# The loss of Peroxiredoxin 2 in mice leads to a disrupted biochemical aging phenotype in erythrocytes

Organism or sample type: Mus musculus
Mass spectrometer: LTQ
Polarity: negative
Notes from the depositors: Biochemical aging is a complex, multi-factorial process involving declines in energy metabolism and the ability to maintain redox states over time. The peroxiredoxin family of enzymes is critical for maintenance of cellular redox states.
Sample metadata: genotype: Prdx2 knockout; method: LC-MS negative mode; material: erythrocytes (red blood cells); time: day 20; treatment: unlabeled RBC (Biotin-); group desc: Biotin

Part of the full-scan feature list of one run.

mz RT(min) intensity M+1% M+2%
280.2 6.34 2.4e3 - -
478.2 6.34 2.3e3 - -
546.4 6.34 1.8e3 - -
489.3 6.34 1.5e3 - -
480.0 6.34 1.4e3 - -
670.4 6.34 1.3e3 60 -
493.5 6.34 1.1e3 - -
494.4 6.34 1.1e3 - -
498.8 6.34 1.0e3 - -
150.2 6.35 1.4e4 - -
258.9 6.35 1.1e4 25 -
250.6 6.35 1.1e4 - -
102.2 6.35 9.3e3 - -
188.3 6.35 6.4e3 - -
274.1 6.35 5.1e3 - -
245.0 6.35 4.7e3 - -
387.2 6.35 3.3e3 - -
236.1 6.35 2.7e3 - -
377.3 6.35 2.5e3 - -
482.8 6.35 2.2e3 43 -
477.6 6.35 1.7e3 - -
473.7 6.35 1.6e3 - -
262.1 6.35 1.2e3 - -
570.6 6.35 1.2e3 - -
438.6 6.35 1.2e3 - -
425.8 6.35 1.1e3 - -
243.2 6.35 1.3e4 - -
147.1 6.35 7.7e3 - -
274.9 6.35 5.9e3 - -
233.1 6.35 4.5e3 - -
314.5 6.35 3.3e3 - -
202.2 6.35 3.1e3 - -
365.3 6.35 3.1e3 - -
350.6 6.35 3.1e3 - -
397.6 6.35 2.5e3 - -
302.5 6.35 2.4e3 - -
421.8 6.35 2.2e3 - -
437.7 6.35 2.2e3 - -
617.4 6.35 2.0e3 - -
444.6 6.35 1.6e3 - -
468.6 6.35 1.6e3 40 -
471.5 6.35 1.4e3 - -
389.8 6.35 1.1e3 - -
584.5 6.35 1.1e3 - -
334.6 6.36 6.5e3 - -
272.8 6.36 4.2e3 - -
258.3 6.36 2.8e3 - -
266.3 6.36 2.5e3 - -
426.8 6.36 2.4e3 41 -
408.7 6.36 2.1e3 - -
347.0 6.36 1.8e3 - -
583.7 6.36 1.6e3 - -
388.0 6.36 1.6e3 - -
556.1 6.36 1.5e3 - -
768.5 6.36 1.3e3 - -
290.1 6.36 1.2e3 - -
431.7 6.36 1.2e3 - -
512.4 6.36 1.1e3 - -
252.5 6.37 1.4e4 - -
242.3 6.37 4.8e3 - -
338.5 6.37 4.4e3 - -
363.3 6.37 3.6e3 - -
380.0 6.37 2.4e3 - -
321.6 6.37 2.2e3 - -
403.7 6.37 2.0e3 - -
434.9 6.37 1.8e3 - -
359.2 6.37 1.6e3 - -
467.1 6.37 1.6e3 - -
605.3 6.37 1.5e3 - -
472.7 6.37 1.5e3 - -
506.9 6.37 1.4e3 - -
392.1 6.37 1.3e3 - -
597.5 6.37 1.1e3 - -
178.3 6.38 5.4e3 - -
301.2 6.38 3.6e3 - -
238.1 6.38 2.5e3 - -
327.3 6.38 2.5e3 - -
436.8 6.38 2.2e3 - -
337.1 6.38 2.1e3 - -
434.4 6.38 2.1e3 - -
288.4 6.38 1.7e3 - -
324.3 6.38 1.7e3 - -
457.6 6.38 1.4e3 - -
344.2 6.38 1.4e3 - -
540.4 6.38 1.3e3 - -
495.7 6.38 1.2e3 - -
486.7 6.38 1.2e3 - -
558.7 6.38 1.1e3 - -
602.3 6.38 1.1e3 - -
118.3 6.38 4.8e3 - -
524.5 6.38 3.7e3 - -
372.8 6.38 3.5e3 - -
462.6 6.38 2.8e3 - -
280.4 6.38 2.1e3 - -
234.1 6.38 2.1e3 - -
430.6 6.38 2.1e3 - -
387.7 6.38 2.0e3 - -
482.2 6.38 2.0e3 - -
541.6 6.38 1.5e3 - -
428.6 6.38 1.3e3 - -
